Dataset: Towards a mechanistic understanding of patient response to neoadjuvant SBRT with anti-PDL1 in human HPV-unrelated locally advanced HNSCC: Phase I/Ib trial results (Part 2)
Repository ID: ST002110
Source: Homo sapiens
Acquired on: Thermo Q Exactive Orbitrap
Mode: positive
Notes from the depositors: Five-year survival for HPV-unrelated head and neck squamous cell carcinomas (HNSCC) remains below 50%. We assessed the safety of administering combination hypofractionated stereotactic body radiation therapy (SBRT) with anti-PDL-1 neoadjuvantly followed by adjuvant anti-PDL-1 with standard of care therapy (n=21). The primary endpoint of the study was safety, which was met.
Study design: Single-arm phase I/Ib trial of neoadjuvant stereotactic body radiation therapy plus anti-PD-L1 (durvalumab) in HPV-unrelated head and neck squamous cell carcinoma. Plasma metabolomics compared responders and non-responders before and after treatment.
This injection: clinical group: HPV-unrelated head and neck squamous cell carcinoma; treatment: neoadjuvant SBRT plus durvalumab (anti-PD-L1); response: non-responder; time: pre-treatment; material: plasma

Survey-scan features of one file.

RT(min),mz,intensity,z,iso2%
0.60,155.013,1.6e5,-,-
0.60,211.478,1.3e5,-,-
0.60,144.992,1.3e5,-,-
0.60,160.524,1.2e5,-,-
0.60,236.959,9.6e4,-,-
0.61,104.523,4.2e5,-,-
0.61,412.862,4.1e5,-,-
0.61,72.009,3.7e5,-,-
0.61,104.532,3.5e5,-,-
0.61,437.911,3.2e5,-,-
0.61,231.065,3.2e5,-,-
0.61,115.086,2.9e5,-,-
0.61,81.014,2.9e5,-,-
0.61,93.015,2.2e5,-,-
0.61,95.542,1.7e5,-,-
0.61,140.015,1.3e5,-,-
0.61,588.812,1.1e5,-,-
0.61,85.515,1.1e5,-,-
0.61,548.837,4.6e5,-,-
0.61,318.937,3.7e5,-,-
0.61,300.915,3.6e5,-,-
0.61,284.937,3.5e5,-,-
0.61,177.996,3.1e5,-,-
0.61,278.893,3.0e5,-,-
0.61,101.528,2.6e5,-,-
0.61,253.047,1.7e5,-,-
0.61,182.902,1.5e5,-,-
0.61,268.961,1.1e5,-,-
0.61,118.984,1.0e5,-,-
0.62,606.863,4.4e5,-,-
0.62,826.803,4.1e5,-,-
0.62,113.035,3.9e5,-,-
0.62,261.961,3.9e5,-,-
0.62,742.839,3.8e5,-,-
0.62,224.927,2.3e5,-,-
0.62,321.034,2.0e5,-,-
0.62,111.537,1.7e5,-,-
0.62,389.022,1.5e5,-,-
0.62,719.842,1.4e5,-,-
0.62,482.854,1.3e5,-,-
0.62,109.978,1.2e5,-,-
0.62,680.868,4.6e5,1,-
0.62,748.855,4.3e5,-,-
0.62,130.492,4.1e5,-,-
0.62,304.895,3.8e5,-,-
0.62,816.843,3.2e5,-,-
0.62,173.078,2.7e5,-,-
0.62,440.870,2.5e5,-,-
0.62,292.914,2.3e5,-,-
0.62,154.907,1.5e5,-,-
0.62,255.120,1.2e5,-,-
0.62,952.816,1.1e5,-,-
0.63,801.835,4.4e5,-,-
0.63,835.829,4.4e5,-,-
0.63,767.841,4.3e5,-,-
0.63,968.795,3.5e5,-,-
0.63,151.005,3.1e5,-,-
0.63,531.013,2.7e5,-,-
0.63,395.038,2.7e5,-,-
0.63,903.816,2.6e5,-,-
0.63,884.830,2.5e5,-,-
0.63,563.879,2.3e5,-,-
0.63,139.497,2.2e5,-,-
0.63,700.355,1.7e5,-,-
0.63,372.883,1.6e5,-,-
0.63,129.052,1.4e5,-,-
0.63,657.872,1.4e5,-,-
0.63,193.131,1.3e5,-,-
0.63,644.831,1.0e5,-,-
0.63,632.368,9.9e4,-,-
0.64,259.064,3.6e5,-,-
0.64,703.364,3.6e5,-,-
0.64,771.351,3.5e5,-,-
0.64,676.856,3.4e5,-,-
0.64,463.025,2.9e5,-,-
0.64,245.048,2.6e5,-,-
0.64,601.382,2.3e5,-,-
0.64,381.023,2.2e5,-,-
0.64,516.997,2.0e5,-,-
0.64,449.010,2.0e5,-,-
0.64,608.866,1.5e5,-,-
0.64,710.849,4.2e5,-,-
0.64,170.092,4.1e5,-,-
0.64,854.811,3.1e5,-,-
0.64,642.861,3.0e5,-,-
0.64,183.110,3.0e5,-,-
0.64,336.015,2.8e5,-,-
0.64,263.013,2.0e5,-,-
0.64,306.976,1.6e5,-,-
0.64,268.027,1.4e5,-,-
0.64,404.002,1.2e5,-,-
0.64,110.071,9.9e4,-,-
0.65,761.823,4.0e5,-,-
0.65,829.811,3.5e5,-,-
0.65,205.092,3.3e5,-,-
0.65,300.904,2.6e5,-,-
0.65,186.912,1.5e5,-,-
0.65,195.099,7.4e4,-,-
0.65,278.893,2.5e5,-,-
0.65,188.175,2.2e5,-,-
0.65,82.026,1.3e5,-,-
0.66,656.709,2.4e5,-,-
0.66,121.974,2.2e5,-,-
0.66,148.004,4.5e5,-,-
0.66,133.061,3.9e5,-,-
0.66,104.992,3.7e5,-,-
0.66,250.995,3.7e5,-,-
0.66,212.839,3.4e5,-,-
0.66,155.043,3.3e5,-,-
0.66,298.052,2.3e5,-,-
0.66,426.868,2.3e5,-,-
0.66,280.847,2.1e5,-,-
0.66,191.978,1.9e5,-,-
0.66,152.022,1.7e5,-,-
0.66,658.704,8.2e4,-,-
0.67,424.871,3.9e5,-,-
0.67,271.964,3.3e5,-,-
0.67,222.888,3.1e5,-,-
0.67,221.988,3.0e5,-,-
0.67,170.043,2.0e5,-,-
0.67,180.904,1.1e5,-,-
0.67,79.042,3.4e5,-,-
0.67,126.022,2.7e5,-,-
0.67,100.076,2.3e5,-,-
0.67,298.100,1.8e5,-,-
0.67,180.087,1.3e5,-,-
0.68,99.044,1.9e5,-,-
0.68,356.956,1.5e5,-,-
0.69,68.997,4.5e5,-,-
0.69,232.154,4.3e5,-,-
0.69,172.133,4.3e5,-,-
0.69,189.123,4.0e5,-,-
0.69,259.079,4.0e5,-,-
0.69,103.054,3.9e5,-,-
0.69,96.044,3.7e5,-,-
0.69,119.083,3.6e5,-,-
0.69,230.096,3.5e5,-,-
0.69,88.112,3.2e5,-,-
0.69,122.096,2.7e5,-,-
0.69,121.966,2.5e5,-,-
0.69,174.149,2.3e5,-,-
0.69,156.138,2.2e5,-,-
0.69,69.070,2.2e5,-,-
0.69,194.117,2.2e5,-,-
0.69,218.987,2.2e5,-,-
0.69,211.058,2.0e5,-,-
0.69,263.012,1.9e5,-,-
0.69,143.118,1.9e5,-,-
0.69,215.278,1.7e5,-,-
0.69,570.966,1.4e5,-,-
0.69,73.078,1.1e5,-,-
0.69,112.039,1.0e5,-,-
0.69,128.070,8.3e4,-,-
0.69,171.029,3.5e5,-,-
0.69,132.987,3.2e5,-,-
0.69,144.081,3.1e5,-,-
0.69,162.058,3.0e5,-,-
0.69,91.054,2.8e5,-,-
0.69,149.060,2.6e5,-,-
0.69,637.017,2.4e5,-,-
0.69,442.976,2.4e5,-,-
0.69,143.034,2.1e5,-,-
0.69,293.097,1.9e5,-,-
0.69,415.964,1.5e5,-,-
0.69,178.134,1.1e5,-,-
0.69,174.112,9.3e4,-,-
0.70,423.006,2.2e5,-,-
0.70,463.961,2.2e5,-,-
0.70,181.072,1.9e5,-,-
0.70,462.962,1.7e5,-,-
0.70,173.078,1.6e5,-,-
0.70,623.028,1.5e5,-,-
0.70,103.050,1.3e5,-,-
0.70,655.987,1.2e5,-,-
0.70,327.068,1.2e5,-,-
0.70,733.833,4.4e5,-,-
0.70,289.980,3.5e5,-,-
0.70,806.803,2.9e5,-,-
0.70,673.848,2.3e5,-,-
0.70,287.979,2.2e5,-,-
0.70,354.954,2.0e5,-,-
0.70,261.130,1.9e5,-,-
0.70,332.004,1.6e5,-,-
0.70,719.818,1.4e5,-,-
0.70,227.079,1.3e5,-,-
0.70,125.986,1.2e5,-,-
0.70,331.006,1.1e5,-,-
0.70,742.835,1.0e5,-,-
0.71,336.944,4.1e5,-,-
0.71,167.013,2.8e5,-,-
0.71,689.808,2.6e5,-,-
0.71,872.748,2.4e5,-,-
0.71,97.076,1.3e5,-,-
0.71,97.991,1.1e5,-,-
0.71,735.797,1.1e5,-,-
0.71,439.043,9.5e4,-,-
0.71,844.753,8.2e4,-,-
0.71,135.101,7.3e4,-,-
0.71,789.872,7.2e4,-,-
0.72,111.039,2.4e5,-,-
